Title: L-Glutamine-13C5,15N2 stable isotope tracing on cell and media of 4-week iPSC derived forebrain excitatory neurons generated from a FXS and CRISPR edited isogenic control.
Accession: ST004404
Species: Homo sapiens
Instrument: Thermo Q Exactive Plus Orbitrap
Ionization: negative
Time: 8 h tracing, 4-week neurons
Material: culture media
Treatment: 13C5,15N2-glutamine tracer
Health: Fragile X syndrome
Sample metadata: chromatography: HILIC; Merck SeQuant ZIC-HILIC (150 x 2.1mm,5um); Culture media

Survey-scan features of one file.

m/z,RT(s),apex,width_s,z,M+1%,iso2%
237.090,489,2.4e5,3,-,-,-
115.050,489,2.4e5,4,-,-,-
168.040,489,2.3e5,6,-,-,-
230.105,489,2.0e5,4,-,-,-
133.045,489,1.9e5,23,-,-,-
114.055,491,1.3e6,27,-,-,-
174.054,491,5.8e5,28,-,-,-
94.029,491,4.1e5,11,-,-,-
177.043,491,3.0e5,7,-,-,-
186.078,492,1.4e6,7,-,-,-
187.062,492,1.4e6,6,-,-,-
162.066,492,1.3e6,7,-,-,-
189.078,492,1.3e6,7,-,-,-
160.051,492,1.2e6,7,-,-,-
144.056,492,1.2e6,6,-,-,-
202.073,492,1.2e6,7,-,-,-
123.055,492,1.2e6,10,-,-,-
173.046,492,1.1e6,7,-,-,-
119.024,492,1.1e6,6,-,-,-
146.035,492,1.0e6,6,-,-,-
198.078,492,9.5e5,6,-,-,-
146.071,492,9.3e5,7,-,-,-
149.046,492,9.0e5,9,-,-,-
137.035,492,8.4e5,9,-,-,-
214.073,492,8.1e5,6,-,-,-
210.078,492,8.0e5,6,-,-,-
201.078,492,8.0e5,7,-,-,-
158.046,492,7.2e5,7,-,-,-
135.055,492,7.0e5,7,-,-,-
173.083,492,7.0e5,7,-,-,-
184.062,492,6.9e5,6,-,-,-
174.066,492,6.6e5,6,-,-,-
228.089,492,6.5e5,4,-,-,-
185.083,492,6.1e5,6,-,-,-
147.030,492,6.0e5,9,-,-,-
193.073,492,5.9e5,30,-,-,-
191.057,492,5.7e5,7,-,-,-
119.060,492,5.2e5,6,-,-,-
139.050,492,5.1e5,9,-,-,-
108.056,492,4.9e5,11,-,-,-
225.089,492,4.8e5,4,-,-,-
159.030,492,4.8e5,7,-,-,-
200.057,492,4.7e5,6,-,-,-
241.084,492,4.5e5,4,-,-,-
142.040,492,4.5e5,6,-,-,-
156.029,492,4.3e5,7,-,-,-
164.082,492,4.1e5,6,-,-,-
96.055,492,4.1e5,11,-,-,-
237.089,492,4.1e5,3,-,-,-
230.105,492,4.1e5,3,-,-,-
255.100,492,4.0e5,4,-,-,-
226.073,492,3.9e5,4,-,-,-
243.100,492,3.9e5,4,-,-,-
203.057,492,3.7e5,6,-,-,-
229.084,492,3.6e5,5,-,-,-
151.050,492,3.6e5,7,-,-,-
239.105,492,3.6e5,4,-,-,-
232.084,492,3.6e5,4,-,-,-
170.046,492,3.5e5,9,-,-,-
240.089,492,3.4e5,4,-,-,-
176.082,492,3.1e5,6,-,-,-
230.068,492,3.1e5,4,-,-,-
242.105,492,2.9e5,4,-,-,-
190.062,492,2.9e5,11,-,-,-
267.101,492,2.9e5,4,-,-,-
253.085,492,2.8e5,4,-,-,-
251.105,492,2.8e5,4,-,-,-
218.104,492,2.7e5,7,-,-,-
224.094,492,2.7e5,4,-,-,-
246.100,492,2.6e5,4,-,-,-
244.084,492,2.6e5,5,-,-,-
223.074,492,2.6e5,5,-,-,-
269.116,492,2.6e5,4,-,-,-
257.116,492,2.6e5,4,-,-,-
282.111,492,2.5e5,4,-,-,-
227.105,492,2.4e5,4,-,-,-
258.100,492,2.2e5,5,-,-,-
252.101,492,2.2e5,4,-,-,-
227.069,492,2.1e5,5,-,-,-
271.095,492,2.0e5,4,-,-,-
231.100,492,1.9e5,4,-,-,-
257.079,492,1.8e5,5,-,-,-
259.095,492,1.8e5,6,-,-,-
238.085,492,1.8e5,5,-,-,-
266.116,492,1.8e5,4,-,-,-
249.090,492,1.8e5,5,-,-,-
248.080,492,1.7e5,3,-,-,-
231.089,492,1.7e5,5,-,-,-
129.044,492,1.7e5,23,-,-,-
233.068,492,1.7e5,4,-,-,-
279.100,492,1.7e5,6,-,-,-
264.101,492,1.7e5,4,-,-,-
222.078,492,1.7e5,5,-,-,-
256.084,492,1.6e5,5,-,-,-
221.068,492,1.6e5,4,-,-,-
273.111,492,1.6e5,6,-,-,-
254.105,492,1.6e5,5,-,-,-
129.031,493,3.8e5,9,-,-,-
99.044,495,4.3e5,31,-,-,-
516.158,495,1.6e5,11,1,22,-
